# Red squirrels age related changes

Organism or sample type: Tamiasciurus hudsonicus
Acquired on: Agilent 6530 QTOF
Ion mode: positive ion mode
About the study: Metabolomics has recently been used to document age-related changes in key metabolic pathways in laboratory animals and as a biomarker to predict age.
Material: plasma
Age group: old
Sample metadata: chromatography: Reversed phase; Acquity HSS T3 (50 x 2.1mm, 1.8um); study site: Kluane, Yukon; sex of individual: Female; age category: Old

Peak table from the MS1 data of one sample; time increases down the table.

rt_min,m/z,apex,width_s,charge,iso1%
23.38,877.591,5.4e3,9,-,-
23.38,449.768,4.3e3,11,2,56
23.38,920.556,4.2e3,8,1,61
23.38,631.433,4.0e3,4,2,67
23.38,449.270,3.7e3,10,-,-
23.38,907.561,3.4e3,12,-,-
23.39,617.931,1.2e4,4,2,68
23.39,639.944,1.0e4,4,2,73
23.39,609.421,4.3e3,3,2,69
23.40,792.568,1.9e4,3,-,-
23.40,620.911,1.7e4,4,2,49
23.40,595.918,1.3e4,4,2,63
23.40,175.622,9.2e3,3,-,-
23.40,587.407,4.8e3,4,2,67
23.40,573.905,1.1e4,4,2,66
23.41,405.752,1.6e4,7,2,49
23.41,565.393,4.8e3,4,2,62
23.41,814.032,3.7e3,11,-,-
23.41,351.148,3.6e3,9,-,-
23.41,827.039,3.3e3,21,-,-
23.42,551.892,1.0e4,3,2,65
23.42,529.879,1.0e4,3,2,62
23.42,543.384,4.1e3,3,2,63
23.43,997.702,1.6e4,4,1,55
23.43,788.576,1.6e4,5,1,52
23.43,810.563,1.1e4,8,1,55
23.43,521.366,4.9e3,3,2,51
23.43,885.582,3.3e3,11,-,-
23.44,510.347,2.2e4,3,2,58
23.44,953.676,1.7e4,3,1,60
23.44,507.866,9.6e3,3,2,60
23.44,499.356,4.0e3,3,2,66
23.44,689.499,3.8e3,5,-,-
23.44,703.544,3.7e3,7,-,-
23.45,488.334,2.0e4,3,2,61
23.45,441.294,9.3e3,8,-,-
23.45,485.854,8.2e3,3,-,-
23.45,891.579,3.3e3,17,-,-
23.45,909.650,2.1e4,3,-,-
23.45,466.321,1.6e4,3,2,55
23.45,669.471,1.5e4,10,1,46
23.45,828.573,1.3e4,17,-,-
23.45,849.583,9.7e3,13,-,-
23.45,440.771,8.6e3,7,-,-
23.45,875.604,7.4e3,3,-,-
23.45,463.840,6.1e3,3,2,57
23.45,853.575,5.2e3,16,-,-
23.45,900.565,4.8e3,7,-,-
23.45,897.757,4.4e3,16,1,68
23.45,673.512,4.3e3,2,1,46
23.45,922.562,3.3e3,14,-,-
23.46,917.720,1.1e4,10,1,65
23.46,444.307,1.0e4,3,2,55
23.46,653.475,7.4e3,6,1,50
23.46,422.296,4.9e3,3,-,-
23.46,877.578,3.6e3,4,-,-
23.47,852.585,9.5e3,26,-,-
23.47,887.582,3.5e3,4,-,-
23.47,900.697,3.4e3,12,-,-
23.48,661.523,4.0e3,4,1,56
23.49,419.269,7.2e3,9,-,-
23.49,377.721,4.0e3,4,2,48
23.49,780.549,3.9e3,5,-,-
23.50,733.544,2.1e4,3,1,48
23.50,418.759,1.3e4,8,-,-
23.50,168.117,7.5e3,3,-,-
23.50,188.630,7.0e3,3,-,-
23.50,430.767,6.2e3,14,2,63
23.50,689.516,2.2e4,3,1,39
23.50,297.279,1.9e4,3,-,-
23.50,594.450,1.8e4,3,1,37
23.50,616.433,6.0e3,3,1,42
23.50,684.559,4.7e3,3,-,-
23.50,436.753,4.2e3,9,-,-
23.50,899.709,4.1e3,4,-,-
23.51,645.490,2.0e4,3,1,42
23.51,671.568,1.3e4,9,1,52
23.51,541.353,8.1e3,3,-,-
23.51,907.768,5.2e3,13,-,-
23.51,718.503,5.0e3,6,1,52
23.51,904.725,4.1e3,4,-,-
23.51,877.586,4.0e3,3,-,-
23.52,525.363,6.0e3,3,-,-
23.52,640.534,4.5e3,3,-,-
23.53,601.466,2.1e4,3,1,36
23.53,445.366,1.6e4,2,-,-
23.53,808.560,1.1e4,13,-,-
23.53,741.550,4.9e3,3,-,-
23.53,828.046,3.3e3,8,-,-
23.54,557.440,1.7e4,3,1,36
23.54,758.539,8.2e3,4,1,50
23.54,831.582,5.9e3,22,-,-
23.54,902.546,4.7e3,5,1,59
23.54,908.561,4.0e3,14,-,-
23.55,513.414,1.1e4,4,1,33
23.55,436.765,4.4e3,6,2,53
23.55,838.060,1.7e4,4,1,35
23.55,378.729,1.1e4,4,2,49
23.55,437.759,8.5e3,5,2,49
23.55,435.780,7.3e3,4,2,61
23.55,358.713,5.5e3,5,-,-
23.55,860.577,4.5e3,10,-,-
23.55,463.375,3.3e3,4,-,-
23.56,506.362,1.5e4,10,1,33
23.56,469.386,5.4e3,3,1,31
23.56,429.769,5.3e3,6,2,35
23.59,829.572,1.0e4,6,-,-
23.59,830.062,7.4e3,5,1,39
23.59,392.796,3.8e3,5,-,-
23.60,421.769,6.9e3,4,2,41
23.60,742.537,5.5e3,8,1,49
23.60,829.052,4.0e3,8,-,-
23.60,886.557,3.3e3,9,1,78
23.60,897.531,5.4e3,3,-,-
23.60,673.501,3.3e3,9,1,59
23.61,717.552,4.5e3,6,1,55
23.61,271.679,4.0e3,3,-,-
23.61,707.563,3.4e3,5,1,48
23.61,947.725,3.3e3,3,-,-
23.61,756.544,3.2e3,12,-,-
23.62,882.553,4.9e3,15,1,59
23.63,888.572,1.4e4,6,1,53
23.63,861.570,3.7e3,12,-,-
23.64,425.339,2.0e4,3,1,30
23.64,880.563,7.7e3,5,-,-
23.64,441.277,5.9e3,7,-,-
23.64,859.588,5.7e3,4,-,-
23.64,390.729,5.4e3,4,-,-
23.64,873.582,5.2e3,10,-,-
23.64,463.378,3.6e3,8,-,-
23.64,432.269,3.2e3,14,-,-
23.65,808.579,1.5e4,5,1,56
23.65,406.759,3.4e3,5,-,-
23.65,655.490,1.0e4,6,1,45
23.65,432.773,7.1e3,10,2,58
23.65,529.387,4.4e3,5,-,-
23.65,922.538,3.5e3,10,1,65
23.66,651.460,1.7e4,6,1,46
23.66,874.581,1.4e4,5,1,56
23.66,896.560,7.1e3,7,1,61
23.66,357.250,6.4e3,4,-,-
23.67,697.524,2.2e4,4,1,43
23.67,705.554,8.4e3,4,1,46
23.67,451.288,5.6e3,4,-,-
23.67,727.537,3.7e3,4,1,62
23.68,671.541,1.3e4,4,-,-
23.68,762.505,4.1e3,4,-,-
23.68,687.542,3.6e3,9,-,-
23.68,748.545,3.4e3,5,-,-
23.69,672.552,6.6e3,6,-,-
23.69,740.525,6.3e3,4,1,55
23.69,167.009,4.9e3,17,-,-
23.69,881.745,3.9e3,21,1,45
23.69,400.792,3.3e3,3,-,-
23.70,159.983,5.9e3,21,-,-
23.70,555.371,7.8e3,3,-,-
23.71,630.448,1.7e4,4,1,40
23.71,890.577,8.0e3,14,1,54
23.71,927.534,5.3e3,12,1,86
23.71,323.709,3.9e3,4,-,-
23.72,420.269,1.2e4,10,-,-
23.72,539.376,5.9e3,3,1,40
23.72,351.147,5.0e3,10,-,-
23.72,835.577,3.6e3,10,-,-
23.72,881.542,3.4e3,7,-,-
23.73,799.569,1.9e4,5,-,-
23.73,441.774,5.9e3,12,2,45
23.74,828.605,2.1e4,13,1,47
23.74,832.601,1.7e4,8,1,61
23.74,854.587,1.4e4,9,1,57
23.74,810.588,9.3e3,18,-,-
23.74,834.584,5.8e3,12,-,-
23.74,814.583,4.9e3,16,-,-
23.74,811.601,4.8e3,10,-,-
23.74,433.779,4.5e3,10,2,46
23.75,870.578,8.3e3,4,1,50
23.75,581.453,4.2e3,9,1,42
23.75,728.525,1.5e4,4,1,47
23.75,750.517,8.5e3,4,1,45
23.75,501.356,5.4e3,7,1,42
23.76,370.257,1.4e4,4,-,-
23.76,379.243,5.6e3,4,2,53
23.76,784.563,4.8e3,5,-,-
23.76,634.476,3.4e3,5,-,-
23.77,431.767,5.9e3,8,-,-
23.77,785.553,3.4e3,4,-,-
23.78,641.406,1.8e4,4,1,44
23.78,497.364,1.5e4,3,1,32
23.79,408.747,5.7e3,5,2,60
23.79,758.543,4.6e3,9,1,58
23.79,791.538,3.3e3,9,1,79
23.80,797.544,6.2e3,4,-,-
23.80,790.550,4.0e3,13,-,-
23.80,884.579,4.0e3,6,-,-
23.80,774.563,1.7e4,4,1,46
23.80,743.566,1.1e4,4,1,57
23.80,625.413,9.9e3,3,1,43
23.80,385.347,5.1e3,3,1,31
23.80,805.604,4.3e3,4,-,-
23.81,127.957,9.6e3,20,-,-
23.81,731.568,6.9e3,4,1,50
23.81,869.602,6.7e3,12,-,-
23.81,811.586,5.1e3,8,-,-
23.81,98.962,3.6e3,30,-,-
23.81,155.003,3.2e3,20,-,-
23.82,141.959,1.3e4,22,-,-
23.82,599.433,1.2e4,4,1,37
23.82,657.506,8.3e3,9,1,52
23.82,173.961,7.6e3,37,-,-
23.82,116.986,5.9e3,30,-,-
23.82,176.953,4.1e3,19,-,-
23.82,138.972,4.1e3,20,-,-
23.82,899.716,3.9e3,7,-,-
23.83,145.955,2.0e4,39,-,-
23.83,186.981,1.8e4,39,1,12
23.83,673.505,1.7e4,4,1,45
23.83,917.720,1.6e4,19,1,66
23.83,879.740,1.6e4,18,1,59
23.83,140.995,1.5e4,39,-,-
23.83,907.773,1.1e4,7,1,58
23.83,896.767,1.0e4,8,1,75
23.83,182.969,6.9e3,33,-,-
23.83,877.721,6.6e3,7,1,68
23.83,174.958,6.3e3,20,-,-
23.83,142.990,6.3e3,22,-,-
23.83,853.590,5.1e3,9,-,-
23.83,631.491,4.1e3,5,1,53
23.83,133.930,3.7e3,20,-,-
23.83,738.545,3.4e3,5,1,75
23.84,99.969,1.8e4,39,-,-
23.84,766.537,9.1e3,8,1,58
23.84,101.965,7.0e3,40,-,-
23.84,677.554,4.9e3,3,-,-
23.84,878.583,4.0e3,11,-,-
23.84,147.953,3.3e3,32,-,-
23.85,788.567,5.8e3,6,1,54
23.85,809.573,4.2e3,14,-,-
23.85,396.747,8.6e3,4,2,44
23.86,440.771,5.1e3,5,-,-
23.86,393.758,4.4e3,4,2,47
23.86,774.552,3.5e3,2,-,-
23.87,764.523,2.1e4,4,1,50
23.87,364.257,1.7e4,4,2,41
23.87,849.584,1.6e4,7,-,-
23.87,719.571,1.6e4,4,1,44
23.87,741.550,7.7e3,3,-,-
23.87,784.533,4.8e3,2,-,-
23.87,785.538,4.6e3,3,-,-
23.87,390.748,4.0e3,3,-,-
23.88,851.582,6.4e3,4,-,-
23.88,481.369,5.1e3,3,1,38
23.88,126.986,3.5e3,22,-,-
23.89,113.976,3.3e3,33,-,-
23.90,915.739,1.1e4,2,-,-
23.90,829.580,1.0e4,4,-,-
23.90,818.587,4.6e3,5,1,54
23.90,263.684,3.2e3,3,-,-
23.90,592.462,2.2e4,3,1,39
23.90,620.492,1.7e4,3,1,41
23.90,585.360,1.2e4,3,1,36
23.90,649.329,1.0e4,4,-,-
23.90,727.572,6.6e3,4,1,57
23.90,789.571,4.5e3,3,1,56
23.90,189.638,3.9e3,3,-,-
23.90,442.322,3.4e3,2,-,-
23.90,323.678,3.3e3,4,-,-
23.91,293.179,2.2e4,5,2,36
23.91,839.570,1.9e4,3,2,89
23.91,849.057,1.3e4,3,1,73
23.91,578.449,9.5e3,3,-,-
23.91,566.876,7.8e3,3,-,-
23.91,322.678,7.5e3,4,2,40
23.91,575.362,6.8e3,3,2,65
23.91,313.691,6.1e3,5,2,38
23.91,74.097,5.5e3,3,-,-
23.91,434.143,5.0e3,4,1,35
23.91,651.327,4.9e3,4,1,39
23.91,688.332,4.2e3,3,1,57
23.91,524.372,3.9e3,9,-,-
23.91,979.681,3.6e3,9,1,69
23.91,576.865,3.4e3,4,-,-
23.91,637.374,3.3e3,3,-,-
23.92,831.573,1.8e4,4,2,109
23.92,841.065,1.4e4,2,2,82
23.92,848.058,3.9e3,2,-,-
23.92,843.057,3.3e3,2,-,-
23.93,831.579,2.0e4,4,2,97
23.93,814.591,5.5e3,8,-,-
23.94,815.581,2.2e4,3,2,88
23.94,576.466,2.2e4,4,1,42
23.94,604.498,2.0e4,4,1,44
23.94,823.575,2.0e4,3,2,90
23.94,825.071,1.3e4,3,1,51
23.94,846.612,7.7e3,3,-,-
23.94,567.870,4.2e3,4,-,-
23.94,626.331,4.1e3,4,-,-
23.94,562.450,4.0e3,4,-,-
23.94,590.476,3.3e3,4,1,53
23.95,558.379,1.3e4,4,2,54
23.95,672.337,5.9e3,4,-,-
23.95,622.481,4.4e3,6,1,38
23.95,568.364,4.2e3,2,-,-
23.95,867.598,3.6e3,5,-,-
23.95,952.149,3.5e3,3,2,128
23.95,807.559,3.3e3,15,-,-
23.95,431.352,1.7e4,2,1,32
23.95,633.335,8.3e3,4,1,34
23.95,314.683,5.9e3,4,2,45
23.95,550.881,4.9e3,3,-,-
23.95,560.366,4.1e3,3,2,56
23.96,285.181,2.3e4,4,2,40
23.96,453.335,1.7e4,3,1,34
23.96,752.522,1.5e4,5,1,49
23.96,940.150,8.4e3,3,2,118
23.96,615.360,5.6e3,4,1,40
23.96,948.146,4.0e3,4,2,111
23.96,315.681,3.4e3,4,-,-
23.97,764.524,9.3e3,4,1,49
23.98,674.952,7.8e3,4,2,90
23.98,683.944,5.3e3,4,2,68
23.98,682.948,4.2e3,4,2,91
23.99,715.574,6.2e3,6,1,47
23.99,500.316,5.4e3,4,1,41
23.99,613.250,4.1e3,6,1,45
24.00,799.528,1.5e4,4,2,97
24.00,418.741,1.3e4,4,2,51
24.00,800.553,1.0e4,3,-,-
24.00,808.526,7.7e3,2,1,68
24.00,502.331,6.7e3,4,1,30
24.00,809.014,5.6e3,4,2,93
24.00,864.529,4.7e3,5,-,-
24.00,810.015,3.5e3,5,-,-
24.00,738.512,8.8e3,5,1,46
24.00,419.742,7.3e3,5,2,52
24.00,615.264,5.8e3,5,1,38
24.00,417.740,4.7e3,5,2,47
24.00,801.025,3.9e3,4,1,44
24.00,921.486,3.6e3,6,1,72
24.00,814.572,3.4e3,5,-,-
24.01,882.487,4.4e3,5,1,55
24.02,870.531,5.3e3,4,1,57
24.03,901.725,1.9e4,4,1,64
24.03,145.954,1.7e4,8,-,-
24.03,186.981,1.5e4,7,1,11
24.03,141.959,1.1e4,8,-,-
24.03,860.503,4.7e3,4,1,63
24.03,907.770,3.9e3,4,1,63
24.03,420.768,3.6e3,4,-,-
24.04,824.578,1.6e4,9,1,53
24.04,140.995,1.2e4,8,-,-
24.04,127.957,8.5e3,8,-,-
24.04,182.969,5.8e3,8,-,-
24.04,101.965,5.5e3,9,-,-
24.04,174.958,5.1e3,5,-,-
24.04,844.598,4.5e3,5,1,67
24.04,142.990,4.4e3,13,-,-
24.04,671.574,4.2e3,5,1,58
24.04,876.553,3.8e3,4,1,70
24.05,854.571,8.9e3,3,1,57
24.05,791.032,5.1e3,3,1,40
24.05,788.024,5.0e3,4,-,-
24.05,876.568,4.2e3,4,-,-
24.05,167.011,4.0e3,8,-,-
24.05,840.536,3.4e3,3,-,-
24.05,810.565,1.3e4,4,1,57
24.05,476.315,1.0e4,4,1,31
24.05,589.247,7.7e3,4,1,39
24.05,832.555,7.0e3,3,-,-
24.05,787.533,6.9e3,7,-,-
24.05,828.597,5.8e3,4,-,-
24.05,337.166,5.8e3,7,1,20
24.05,775.531,4.6e3,3,2,91
24.05,691.576,4.0e3,3,1,51
24.05,846.545,4.0e3,2,-,-
24.05,419.249,3.3e3,2,-,-
24.06,759.557,9.1e3,7,-,-
24.06,718.538,5.0e3,5,1,54
24.07,749.035,9.7e3,5,2,97
24.07,752.042,4.8e3,5,2,104
24.07,759.026,4.1e3,6,-,-
24.07,761.034,3.8e3,6,2,115
24.07,814.551,3.5e3,10,-,-
24.08,792.550,8.4e3,7,1,72
24.08,379.252,4.1e3,6,-,-
24.09,776.578,9.0e3,4,-,-
24.09,401.764,8.0e3,6,2,51
24.09,399.762,4.4e3,6,2,51
24.10,380.251,1.4e4,6,2,44
24.10,731.534,1.0e4,4,2,81
24.10,401.762,9.1e3,6,2,45
24.10,728.553,5.5e3,4,-,-
24.10,397.264,3.5e3,6,-,-
24.10,728.032,3.4e3,3,1,42
24.11,400.764,1.6e4,6,2,49
24.11,798.514,1.0e4,5,1,63
24.11,381.250,6.8e3,6,2,50
24.11,397.261,3.5e3,6,-,-
24.12,852.553,1.6e4,4,1,54
24.13,803.549,1.5e4,4,-,-
24.13,846.558,7.2e3,4,1,52
